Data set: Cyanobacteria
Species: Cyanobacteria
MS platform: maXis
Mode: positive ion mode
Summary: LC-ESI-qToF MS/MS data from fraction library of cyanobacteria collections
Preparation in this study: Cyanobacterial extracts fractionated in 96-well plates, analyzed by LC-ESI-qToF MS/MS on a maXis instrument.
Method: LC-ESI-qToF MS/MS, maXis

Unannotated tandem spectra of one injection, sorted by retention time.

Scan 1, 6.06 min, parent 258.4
Peak;mass;Rel. Int.
1;258.3;1.00
2;256.3;0.09
3;187.0;0.06
4;216.1;0.06
5;214.9;0.06
6;252.7;0.05
7;258.1;0.05
8;103.1;0.05
9;186.9;0.05
10;236.9;0.05
11;79.0;0.05
12;230.9;0.05
13;258.1;0.05
14;155.7;0.05
15;207.2;0.05
16;134.9;0.05
17;139.1;0.05
18;180.0;0.05

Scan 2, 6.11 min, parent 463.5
Peak;mass;Rel. Int.
1;463.3;1.00
2;463.8;0.49
3;175.1;0.06
4;199.1;0.05
5;389.7;0.05
6;460.8;0.05
7;196.6;0.05
8;460.3;0.05
9;257.2;0.05
10;373.2;0.05
11;461.3;0.04
12;200.1;0.04
13;265.2;0.04
14;419.2;0.04
15;254.1;0.04
16;309.9;0.04
17;332.2;0.04
18;353.0;0.04

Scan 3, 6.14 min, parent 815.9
Peak;mass;Rel. Int.
1;583.1;1.00
2;672.8;0.80
3;392.9;0.74
4;420.2;0.74
5;490.1;0.74
6;243.1;0.72
7;436.1;0.72
8;551.0;0.71
9;725.8;0.71
10;733.3;0.71
11;721.2;0.69
12;604.8;0.67
13;272.9;0.66
14;768.8;0.66
15;200.9;0.64
16;217.1;0.64
17;771.4;0.64
18;424.0;0.62

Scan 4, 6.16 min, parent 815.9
Peak;mass;Rel. Int.
1;225.1;1.00
2;196.9;0.98
3;231.1;0.94
4;626.5;0.94
5;705.4;0.91
6;728.7;0.89
7;688.9;0.87
8;351.3;0.83
9;567.8;0.83
10;770.2;0.83
11;816.0;0.83
12;619.4;0.81
13;678.8;0.81
14;728.3;0.81
15;781.3;0.80
16;190.0;0.78
17;420.8;0.78
18;226.9;0.76

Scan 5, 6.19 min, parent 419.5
Peak;mass;Rel. Int.
1;419.2;1.00
2;419.7;0.46
3;179.1;0.16
4;385.2;0.15
5;331.1;0.11
6;179.1;0.11
7;343.2;0.10
8;278.9;0.10
9;308.7;0.10
10;357.3;0.10
11;395.4;0.09
12;385.0;0.09
13;219.1;0.09
14;217.0;0.09
15;404.2;0.09
16;289.1;0.08
17;254.9;0.08
18;275.2;0.08

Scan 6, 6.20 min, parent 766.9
Peak;mass;Rel. Int.
1;766.5;1.00
2;133.1;0.58
3;726.9;0.44
4;535.2;0.39
5;692.0;0.39
6;509.2;0.35
7;698.6;0.35
8;177.1;0.35
9;709.4;0.35
10;121.1;0.33
11;377.2;0.33
12;451.3;0.33
13;165.1;0.32
14;664.5;0.32
15;371.2;0.31
16;407.2;0.31
17;761.1;0.31
18;142.9;0.31

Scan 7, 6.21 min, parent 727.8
Peak;mass;Rel. Int.
1;727.5;1.00
2;724.5;0.03
3;642.4;0.03
4;232.1;0.03
5;605.9;0.03
6;380.2;0.03
7;606.5;0.03
8;135.1;0.03
9;639.8;0.03
10;609.3;0.03
11;695.4;0.02
12;632.7;0.02
13;427.2;0.02
14;199.1;0.02
15;359.2;0.02
16;159.0;0.02
17;561.3;0.02
18;588.1;0.02

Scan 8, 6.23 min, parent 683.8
Peak;mass;Rel. Int.
1;683.4;1.00
2;683.5;0.05
3;399.2;0.04
4;681.6;0.04
5;477.2;0.04
6;254.9;0.03
7;279.0;0.03
8;282.9;0.03
9;362.9;0.03
10;253.0;0.03
11;214.1;0.03
12;310.1;0.03
13;614.4;0.03
14;603.1;0.03
15;232.9;0.03
16;484.9;0.03
17;435.3;0.03
18;564.8;0.03

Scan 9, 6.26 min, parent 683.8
Peak;mass;Rel. Int.
1;683.4;1.00
2;597.3;0.06
3;683.5;0.04
4;200.1;0.02
5;271.1;0.02
6;375.2;0.02
7;171.1;0.02
8;233.0;0.02
9;508.1;0.02
10;262.1;0.02
11;288.9;0.02
12;468.8;0.02
13;679.5;0.02
14;517.0;0.02
15;540.9;0.02
16;335.1;0.02
17;605.3;0.02
18;676.6;0.02

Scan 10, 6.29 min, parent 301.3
Peak;mass;Rel. Int.
1;301.1;1.00
2;301.2;0.16
3;245.1;0.11
4;119.1;0.06
5;220.9;0.06
6;210.1;0.06
7;246.1;0.06
8;261.0;0.06
9;299.4;0.06
10;205.0;0.05
11;177.1;0.05
12;233.0;0.05
13;269.2;0.05
14;238.9;0.05
15;259.3;0.05
16;145.1;0.05
17;166.0;0.05
18;242.2;0.05

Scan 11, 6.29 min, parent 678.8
Peak;mass;Rel. Int.
1;678.5;1.00
2;597.3;0.33
3;662.5;0.29
4;171.1;0.27
5;593.5;0.27
6;363.2;0.25
7;409.2;0.25
8;121.1;0.24
9;444.1;0.24
10;576.2;0.24
11;351.1;0.23
12;366.1;0.23
13;317.2;0.22
14;371.2;0.22
15;290.1;0.21
16;467.3;0.21
17;223.1;0.20
18;399.2;0.20

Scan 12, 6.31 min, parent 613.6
Peak;mass;Rel. Int.
1;335.1;1.00
2;336.1;0.39
3;301.1;0.29
4;302.1;0.10
5;299.2;0.08
6;337.1;0.08
7;133.1;0.08
8;611.4;0.06
9;177.1;0.04
10;289.1;0.04
11;613.9;0.04
12;356.0;0.04
13;203.0;0.04
14;314.2;0.04
15;198.7;0.04
16;247.2;0.04
17;388.9;0.03
18;463.4;0.03

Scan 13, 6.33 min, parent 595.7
Peak;mass;Rel. Int.
1;595.4;1.00
2;317.1;0.03
3;595.3;0.03
4;199.1;0.03
5;347.2;0.02
6;283.4;0.02
7;327.2;0.02
8;515.2;0.02
9;502.5;0.02
10;582.3;0.02
11;184.1;0.02
12;510.3;0.02
13;226.9;0.02
14;335.1;0.02
15;533.5;0.02
16;194.7;0.02
17;318.1;0.02
18;328.2;0.02

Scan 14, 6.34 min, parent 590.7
Peak;mass;Rel. Int.
1;590.4;1.00
2;335.1;0.73
3;291.2;0.61
4;574.4;0.46
5;317.1;0.42
6;243.1;0.41
7;228.1;0.39
8;355.9;0.39
9;277.1;0.38
10;205.0;0.37
11;283.1;0.37
12;346.9;0.34
13;456.3;0.34
14;300.9;0.33
15;590.8;0.32
16;390.1;0.31
17;465.9;0.31
18;301.1;0.30

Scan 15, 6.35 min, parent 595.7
Peak;mass;Rel. Int.
1;595.4;1.00
2;509.3;0.03
3;319.2;0.02
4;243.1;0.02
5;335.1;0.02
6;301.1;0.02
7;510.3;0.02
8;592.4;0.02
9;317.1;0.01
10;355.6;0.01
11;397.1;0.01
12;317.2;0.01
13;392.9;0.01
14;376.2;0.01
15;474.8;0.01
16;338.2;0.01
17;469.3;0.01
18;404.7;0.01

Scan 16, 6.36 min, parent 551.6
Peak;mass;Rel. Int.
1;551.4;1.00
2;127.0;0.08
3;511.5;0.06
4;111.0;0.06
5;214.9;0.06
6;198.8;0.06
7;418.9;0.06
8;287.1;0.05
9;130.0;0.05
10;355.9;0.05
11;275.2;0.05
12;317.0;0.05
13;199.1;0.05
14;272.2;0.05
15;480.3;0.05
16;329.3;0.05
17;333.1;0.05
18;548.3;0.05

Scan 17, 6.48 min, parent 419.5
Peak;mass;Rel. Int.
1;419.3;1.00
2;419.2;0.39
3;350.9;0.10
4;417.3;0.09
5;214.9;0.06
6;333.9;0.06
7;287.2;0.06
8;373.2;0.06
9;263.2;0.05
10;391.5;0.05
11;204.6;0.05
12;219.1;0.05
13;257.1;0.05
14;91.0;0.05
15;320.1;0.05
16;376.2;0.05
17;127.0;0.04
18;283.2;0.04

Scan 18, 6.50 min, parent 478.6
Peak;mass;Rel. Int.
1;478.3;1.00
2;286.2;0.09
3;434.3;0.09
4;323.1;0.07
5;370.2;0.06
6;419.1;0.06
7;437.0;0.06
8;139.1;0.06
9;265.2;0.05
10;443.2;0.05
11;462.3;0.05
12;435.3;0.05
13;449.3;0.05
14;413.9;0.05
15;450.3;0.05
16;220.9;0.05
17;451.7;0.05
18;418.2;0.04

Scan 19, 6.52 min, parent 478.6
Peak;mass;Rel. Int.
1;478.3;1.00
2;434.3;0.05
3;436.3;0.03
4;449.3;0.03
5;448.3;0.02
6;329.2;0.02
7;330.2;0.02
8;450.3;0.02
9;467.7;0.02
10;129.0;0.02
11;293.3;0.02
12;310.6;0.02
13;337.1;0.02
14;225.0;0.02
15;277.9;0.02
16;438.5;0.02
17;204.2;0.02
18;404.9;0.02

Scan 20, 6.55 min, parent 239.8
Peak;mass;Rel. Int.
1;239.7;1.00
2;240.2;0.72
3;217.6;0.25
4;203.6;0.16
5;218.1;0.13
6;225.1;0.09
7;204.1;0.08
8;225.6;0.06
9;163.0;0.05
10;149.1;0.04
11;181.0;0.04
12;173.6;0.03
13;195.6;0.03
14;240.1;0.03
15;226.1;0.03
16;224.1;0.03
17;154.1;0.03
18;219.1;0.03

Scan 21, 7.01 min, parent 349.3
Peak;mass;Rel. Int.
1;349.2;1.00
2;261.1;0.14
3;347.2;0.13
4;220.1;0.08
5;301.2;0.07
6;270.3;0.06
7;133.1;0.05
8;330.2;0.05
9;347.1;0.04
10;221.1;0.03
11;316.2;0.03
12;192.1;0.03
13;215.1;0.03
14;73.8;0.03
15;315.2;0.03
16;268.2;0.03
17;142.0;0.03
18;257.2;0.03

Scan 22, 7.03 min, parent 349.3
Peak;mass;Rel. Int.
1;349.2;1.00
2;261.1;0.16
3;289.2;0.10
4;347.2;0.08
5;85.2;0.07
6;230.9;0.07
7;289.1;0.06
8;289.9;0.06
9;220.1;0.06
10;262.2;0.06
11;112.7;0.06
12;274.2;0.06
13;327.9;0.06
14;333.3;0.06
15;270.3;0.06
16;199.8;0.05
17;273.9;0.05
18;282.7;0.05

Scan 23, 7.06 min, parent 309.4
Peak;mass;Rel. Int.
1;309.2;1.00
2;309.1;0.17
3;103.1;0.07
4;128.1;0.07
5;165.5;0.07
6;307.3;0.06
7;136.1;0.06
8;258.1;0.06
9;179.1;0.06
10;220.3;0.06
11;77.1;0.05
12;101.0;0.05
13;229.0;0.05
14;230.2;0.05
15;267.2;0.05
16;280.3;0.05
17;84.5;0.05
18;188.1;0.05

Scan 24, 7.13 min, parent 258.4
Peak;mass;Rel. Int.
1;258.3;1.00
2;235.5;0.07
3;117.1;0.07
4;182.0;0.06
5;258.1;0.06
6;238.1;0.06
7;101.9;0.05
8;113.1;0.05
9;183.0;0.05
10;208.1;0.05
11;219.1;0.05
12;225.0;0.05
13;88.1;0.05
14;184.0;0.05
15;123.0;0.05
16;163.0;0.05
17;216.1;0.05
18;256.3;0.05

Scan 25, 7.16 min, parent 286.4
Peak;mass;Rel. Int.
1;286.3;1.00
2;284.3;0.22
3;284.3;0.04
4;268.3;0.02
5;215.1;0.02
6;86.1;0.02
7;232.1;0.02
8;167.0;0.02
9;133.0;0.02
10;104.6;0.02
11;202.9;0.02
12;236.1;0.02
13;240.9;0.02
14;135.7;0.02
15;220.9;0.02
16;62.7;0.02
17;257.8;0.02
18;253.1;0.01

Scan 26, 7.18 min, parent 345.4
Peak;mass;Rel. Int.
1;345.2;1.00
2;325.3;0.09
3;327.5;0.09
4;345.1;0.09
5;140.1;0.08
6;307.2;0.08
7;326.3;0.08
8;155.5;0.08
9;135.0;0.07
10;144.3;0.07
11;149.0;0.07
12;153.9;0.07
13;225.2;0.07
14;313.7;0.07
15;173.1;0.07
16;84.0;0.07
17;275.2;0.07
18;238.2;0.07

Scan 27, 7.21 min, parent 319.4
Peak;mass;Rel. Int.
1;319.2;1.00
2;161.1;0.03
3;277.2;0.03
4;301.3;0.03
5;241.0;0.03
6;145.0;0.03
7;297.1;0.03
8;316.2;0.03
9;143.4;0.03
10;232.1;0.03
11;242.1;0.03
12;233.2;0.03
13;144.3;0.03
14;188.1;0.03
15;317.2;0.03
16;317.1;0.03
17;317.2;0.03
18;243.1;0.03

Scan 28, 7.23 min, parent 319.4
Peak;mass;Rel. Int.
1;319.2;1.00
2;317.2;0.08
3;97.1;0.06
4;163.0;0.06
5;98.8;0.05
6;160.4;0.05
7;255.2;0.05
8;201.2;0.05
9;317.1;0.05
10;243.2;0.05
11;280.1;0.05
12;319.7;0.05
13;242.0;0.05
14;187.0;0.05
15;193.1;0.05
16;317.1;0.05
17;238.9;0.04
18;301.2;0.04

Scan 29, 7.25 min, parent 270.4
Peak;mass;Rel. Int.
1;270.3;1.00
2;191.2;0.08
3;138.7;0.07
4;169.1;0.07
5;247.6;0.07
6;228.5;0.07
7;147.0;0.07
8;181.0;0.07
9;202.0;0.07
10;215.0;0.07
11;246.4;0.06
12;171.0;0.06
13;221.2;0.06
14;244.6;0.06
15;245.2;0.06
16;197.0;0.06
17;253.0;0.06
18;270.3;0.06

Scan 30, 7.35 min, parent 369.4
Peak;mass;Rel. Int.
1;369.2;1.00
2;367.2;0.16
3;329.2;0.09
4;327.2;0.08
5;247.5;0.07
6;334.9;0.07
7;303.1;0.07
8;175.2;0.07
9;186.9;0.07
10;292.2;0.07
11;134.1;0.07
12;283.0;0.07
13;369.3;0.07
14;113.0;0.06
15;142.2;0.06
16;274.3;0.06
17;329.2;0.06
18;172.1;0.06

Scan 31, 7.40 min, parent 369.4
Peak;mass;Rel. Int.
1;369.2;1.00
2;367.2;0.17
3;327.2;0.07
4;369.8;0.05
5;103.6;0.05
6;261.2;0.05
7;319.2;0.05
8;161.1;0.04
9;214.9;0.04
10;215.0;0.04
11;307.1;0.04
12;304.9;0.04
13;220.9;0.04
14;303.2;0.04
15;209.1;0.04
16;271.3;0.04
17;279.9;0.04
18;324.3;0.04

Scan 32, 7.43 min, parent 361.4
Peak;mass;Rel. Int.
1;274.2;1.00
2;275.2;0.49
3;361.2;0.31
4;235.1;0.25
5;233.2;0.13
6;361.3;0.13
7;237.1;0.13
8;157.1;0.09
9;123.0;0.09
10;145.1;0.08
11;159.0;0.08
12;307.2;0.08
13;170.1;0.07
14;286.3;0.07
15;359.2;0.07
16;161.1;0.07
17;330.2;0.07
18;209.1;0.07

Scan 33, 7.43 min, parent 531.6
Peak;mass;Rel. Int.
1;531.4;1.00
2;159.0;0.09
3;65.4;0.09
4;441.8;0.08
5;188.1;0.07
6;384.8;0.07
7;153.1;0.07
8;361.2;0.07
9;235.1;0.07
10;275.2;0.07
11;193.9;0.07
12;209.0;0.07
13;305.0;0.07
14;227.0;0.06
15;526.3;0.06
16;220.9;0.06
17;439.9;0.06
18;257.1;0.06

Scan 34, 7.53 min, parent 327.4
Peak;mass;Rel. Int.
1;217.0;1.00
2;135.1;0.71
3;115.1;0.70
4;257.1;0.69
5;266.1;0.67
6;119.1;0.66
7;154.1;0.63
8;80.0;0.62
9;200.2;0.62
10;157.1;0.61
11;199.1;0.60
12;245.1;0.60
13;123.1;0.57
14;136.6;0.56
15;213.1;0.56
16;202.2;0.55
17;221.1;0.55
18;149.1;0.53

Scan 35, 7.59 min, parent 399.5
Peak;mass;Rel. Int.
1;399.3;1.00
2;235.1;0.22
3;276.1;0.10
4;399.2;0.09
5;275.1;0.08
6;236.2;0.07
7;133.1;0.07
8;267.1;0.07
9;245.9;0.07
10;321.2;0.06
11;189.2;0.06
12;262.9;0.06
13;123.7;0.06
14;237.1;0.06
15;304.9;0.06
16;194.1;0.06
17;215.2;0.06
18;288.9;0.06

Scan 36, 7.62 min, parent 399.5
Peak;mass;Rel. Int.
1;399.3;1.00
2;295.2;0.07
3;329.3;0.07
4;199.1;0.06
5;91.0;0.06
6;339.1;0.06
7;165.2;0.05
8;162.1;0.05
9;320.2;0.05
10;287.2;0.05
11;299.2;0.05
12;209.8;0.05
13;365.7;0.05
14;397.2;0.05
15;239.2;0.04
16;353.9;0.04
17;384.3;0.04
18;397.2;0.04

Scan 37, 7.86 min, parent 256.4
Peak;mass;Rel. Int.
1;256.3;1.00
2;177.1;0.04
3;198.9;0.04
4;225.5;0.03
5;207.2;0.03
6;157.1;0.03
7;229.6;0.03
8;186.2;0.03
9;233.6;0.03
10;256.2;0.03
11;80.6;0.03
12;246.4;0.03
13;78.1;0.03
14;201.2;0.03
15;195.2;0.03
16;199.1;0.03
17;256.1;0.03
18;143.1;0.03

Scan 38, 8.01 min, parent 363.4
Peak;mass;Rel. Int.
1;234.2;1.00
2;275.2;0.72
3;363.2;0.50
4;251.2;0.17
5;276.2;0.16
6;345.2;0.15
7;345.3;0.09
8;159.0;0.09
9;233.1;0.09
10;247.2;0.09
11;274.1;0.08
12;235.2;0.08
13;361.2;0.07
14;193.6;0.07
15;344.2;0.07
16;116.2;0.06
17;219.1;0.06
18;151.1;0.06

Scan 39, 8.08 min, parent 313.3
Peak;mass;Rel. Int.
1;313.2;1.00
2;311.3;0.09
3;151.2;0.06
4;200.1;0.05
5;313.3;0.05
6;140.1;0.05
7;197.1;0.05
8;252.7;0.05
9;235.0;0.05
10;178.1;0.05
11;274.2;0.05
12;282.1;0.05
13;165.1;0.05
14;275.2;0.05
15;193.1;0.04
16;281.2;0.04
17;224.0;0.04
18;293.0;0.04

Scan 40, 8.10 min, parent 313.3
Peak;mass;Rel. Int.
1;313.2;1.00
2;201.1;0.11
3;266.7;0.08
4;313.2;0.07
5;105.3;0.07
6;235.1;0.06
7;303.1;0.06
8;311.3;0.06
9;205.2;0.06
10;142.9;0.06
11;230.9;0.06
12;261.1;0.05
13;267.8;0.05
14;288.0;0.05
15;107.0;0.05
16;183.1;0.05
17;115.0;0.05
18;219.8;0.05

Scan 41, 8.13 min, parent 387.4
Peak;mass;Rel. Int.
1;259.1;1.00
2;387.2;0.66
3;178.1;0.32
4;219.1;0.25
5;215.1;0.22
6;370.2;0.17
7;369.2;0.13
8;313.2;0.12
9;216.1;0.12
10;353.2;0.10
11;210.1;0.10
12;385.4;0.09
13;160.1;0.09
14;229.1;0.09
15;180.1;0.08
16;387.2;0.08
17;123.9;0.08
18;179.1;0.08

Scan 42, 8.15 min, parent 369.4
Peak;mass;Rel. Int.
1;369.2;1.00
2;150.1;0.07
3;129.2;0.07
4;293.2;0.07
5;60.8;0.06
6;292.2;0.06
7;294.1;0.06
8;367.2;0.06
9;289.9;0.06
10;230.1;0.05
11;105.1;0.05
12;150.2;0.05
13;163.1;0.05
14;369.4;0.05
15;367.3;0.05
16;351.3;0.05
17;283.0;0.05
18;107.6;0.05

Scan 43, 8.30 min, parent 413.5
Peak;mass;Rel. Int.
1;413.3;1.00
2;413.3;0.44
3;395.3;0.24
4;327.2;0.19
5;286.2;0.18
6;315.2;0.15
7;339.2;0.11
8;411.7;0.11
9;254.2;0.11
10;325.2;0.11
11;141.0;0.10
12;178.1;0.10
13;208.1;0.09
14;302.9;0.09
15;337.2;0.09
16;281.3;0.09
17;328.2;0.09
18;273.2;0.09

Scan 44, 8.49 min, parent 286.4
Peak;mass;Rel. Int.
1;286.3;1.00
2;284.3;0.12
3;173.3;0.09
4;195.0;0.09
5;278.5;0.07
6;158.7;0.07
7;220.0;0.07
8;268.3;0.06
9;286.2;0.06
10;220.9;0.06
11;229.1;0.05
12;243.2;0.05

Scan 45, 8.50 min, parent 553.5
Peak;mass;Rel. Int.
1;553.3;1.00
2;419.2;0.11
3;463.8;0.11
4;420.2;0.09
5;234.0;0.08
6;553.4;0.08
7;519.8;0.08
8;315.3;0.07
9;551.4;0.07
10;192.9;0.06
11;215.1;0.06
12;312.2;0.06
13;404.9;0.06
14;414.9;0.06
15;391.6;0.06
16;536.3;0.06
17;461.9;0.06

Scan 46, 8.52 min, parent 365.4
Peak;mass;Rel. Int.
1;263.2;1.00
2;365.3;0.67
3;264.2;0.40
4;237.1;0.17
5;149.1;0.16
6;347.3;0.13
7;222.2;0.13
8;110.0;0.10
9;365.1;0.09
10;151.1;0.09
11;277.2;0.09
12;365.2;0.08
13;363.2;0.08
14;117.1;0.08
15;194.1;0.07
16;223.2;0.07
17;251.2;0.07
18;193.1;0.07

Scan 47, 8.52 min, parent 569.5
Peak;mass;Rel. Int.
1;569.2;1.00
2;569.3;0.22
3;569.3;0.10
4;235.1;0.09
5;132.2;0.07
6;511.5;0.07
7;214.9;0.07
8;294.9;0.07
9;353.9;0.07
10;457.2;0.07
11;362.9;0.07
12;541.4;0.06
13;159.0;0.06
14;227.0;0.06
15;388.3;0.06
16;534.4;0.06
17;566.4;0.06
18;370.8;0.06

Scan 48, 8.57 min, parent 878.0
Peak;mass;Rel. Int.
1;608.9;1.00
2;785.2;0.98
3;835.5;0.98
4;774.3;0.93
5;346.9;0.92
6;405.2;0.90
7;812.8;0.90
8;226.9;0.88
9;242.9;0.81
10;262.9;0.81
11;797.0;0.81
12;873.6;0.78
13;116.1;0.76
14;362.9;0.76
15;486.1;0.76
16;567.3;0.76
17;701.1;0.76
18;137.4;0.75

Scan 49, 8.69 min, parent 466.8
Peak;mass;Rel. Int.
1;466.5;1.00
2;357.2;0.05
3;330.9;0.04
4;332.8;0.04
5;306.1;0.04
6;242.3;0.04
7;426.3;0.04
8;295.6;0.04
9;259.9;0.04
10;369.3;0.04
11;401.3;0.04
12;240.3;0.04
13;273.1;0.04
14;241.0;0.04
15;124.4;0.03
16;464.2;0.03
17;466.8;0.03
18;135.0;0.03

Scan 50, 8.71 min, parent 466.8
Peak;mass;Rel. Int.
1;466.5;1.00
2;165.2;0.05
3;357.2;0.05
4;305.9;0.04
5;159.1;0.04
6;428.1;0.04
7;402.1;0.04
8;204.1;0.04
9;459.9;0.04
10;147.0;0.04
11;320.9;0.04
12;384.2;0.04
13;466.8;0.04
14;229.1;0.04
15;466.8;0.03
16;318.3;0.03
17;238.8;0.03
18;240.2;0.03

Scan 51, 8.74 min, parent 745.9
Peak;mass;Rel. Int.
1;745.5;1.00
2;223.0;0.11
3;333.9;0.11
4;719.8;0.10
5;272.9;0.10
6;149.1;0.09
7;354.1;0.09
8;119.1;0.09
9;413.2;0.09
10;415.2;0.09
11;415.3;0.09
12;146.1;0.08
13;404.2;0.08
14;199.0;0.08
15;413.3;0.08
16;472.9;0.08
17;135.0;0.08
18;329.2;0.08

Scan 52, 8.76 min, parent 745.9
Peak;mass;Rel. Int.
1;745.5;1.00
2;227.0;0.16
3;564.1;0.09
4;742.4;0.08
5;242.9;0.08
6;357.2;0.08
7;233.5;0.07
8;628.8;0.07
9;214.6;0.07
10;362.9;0.07
11;414.3;0.07
12;498.9;0.07
13;700.8;0.07
14;151.4;0.07
15;415.3;0.07
16;282.2;0.06
17;288.9;0.06
18;365.2;0.06

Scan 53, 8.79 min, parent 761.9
Peak;mass;Rel. Int.
1;761.5;1.00
2;226.9;0.14
3;467.3;0.07
4;263.1;0.07
5;560.9;0.07
6;377.3;0.06
7;492.9;0.06
8;242.9;0.06
9;174.2;0.06
10;441.9;0.06
11;691.4;0.06
12;761.9;0.06
13;270.0;0.06
14;433.2;0.06
15;310.8;0.05
16;494.6;0.05
17;288.9;0.05
18;373.2;0.05

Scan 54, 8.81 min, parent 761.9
Peak;mass;Rel. Int.
1;761.5;1.00
2;227.0;0.22
3;669.8;0.10
4;492.9;0.07
5;421.9;0.07
6;107.4;0.07
7;362.9;0.06
8;289.2;0.06
9;687.3;0.06
10;708.8;0.06
11;761.8;0.05
12;175.1;0.05
13;362.2;0.05
14;424.9;0.05
15;494.9;0.05
16;728.0;0.05
17;744.8;0.05
18;227.0;0.05

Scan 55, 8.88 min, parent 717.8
Peak;mass;Rel. Int.
1;717.5;1.00
2;717.6;0.13
3;244.0;0.09
4;344.1;0.07
5;525.8;0.07
6;263.2;0.07
7;320.9;0.07
8;333.2;0.07
9;185.1;0.06
10;296.1;0.06
11;657.8;0.06
12;276.4;0.06
13;299.2;0.06
14;647.4;0.06
15;692.0;0.06
16;442.9;0.06
17;443.1;0.06
18;478.8;0.06

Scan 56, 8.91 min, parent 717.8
Peak;mass;Rel. Int.
1;717.5;1.00
2;320.9;0.09
3;447.9;0.09
4;675.6;0.09
5;494.6;0.08
6;335.2;0.08
7;609.8;0.07
8;718.0;0.07
9;369.2;0.07
10;582.9;0.07
11;625.2;0.07
12;538.8;0.07
13;227.0;0.06
14;288.9;0.06
15;290.9;0.06

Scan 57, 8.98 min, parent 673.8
Peak;mass;Rel. Int.
1;673.4;1.00
2;671.5;0.08
3;492.0;0.07
4;534.7;0.07
5;371.2;0.07
6;672.0;0.07
7;264.9;0.06
8;486.8;0.06
9;133.1;0.06
10;282.1;0.06
11;227.1;0.06
12;348.7;0.06
13;534.3;0.06
14;560.5;0.06
15;329.2;0.06
16;489.3;0.06
17;673.6;0.06
18;670.4;0.06

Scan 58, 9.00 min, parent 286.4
Peak;mass;Rel. Int.
1;286.3;1.00
2;284.3;0.10
3;220.9;0.06
4;284.3;0.06
5;271.2;0.05
6;212.1;0.04
7;129.1;0.04
8;156.1;0.04
9;185.0;0.04
10;118.1;0.04
11;234.9;0.03
12;107.1;0.03
13;171.1;0.03
14;184.5;0.03
15;268.3;0.03
16;138.9;0.03
17;286.1;0.03
18;279.1;0.03

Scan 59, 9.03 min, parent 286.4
Peak;mass;Rel. Int.
1;286.3;1.00
2;284.3;0.10
3;117.0;0.06
4;207.1;0.05
5;280.7;0.05
6;248.7;0.05
7;170.7;0.05
8;267.1;0.05
9;149.0;0.04
10;255.1;0.04
11;261.2;0.04
12;66.4;0.04
13;229.2;0.04
14;248.2;0.04
15;262.0;0.04
16;283.2;0.04
17;119.1;0.04
18;219.3;0.04

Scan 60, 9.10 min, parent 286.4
Peak;mass;Rel. Int.
1;286.3;1.00
2;284.3;0.74
3;220.9;0.07
4;71.3;0.06
5;269.3;0.06
6;145.9;0.06
7;225.5;0.05
8;268.6;0.05
9;286.1;0.05
10;101.0;0.04
11;188.2;0.04
12;266.2;0.04
13;74.6;0.04
14;95.1;0.04
15;158.1;0.04
16;169.7;0.04
17;284.6;0.04
18;137.6;0.04
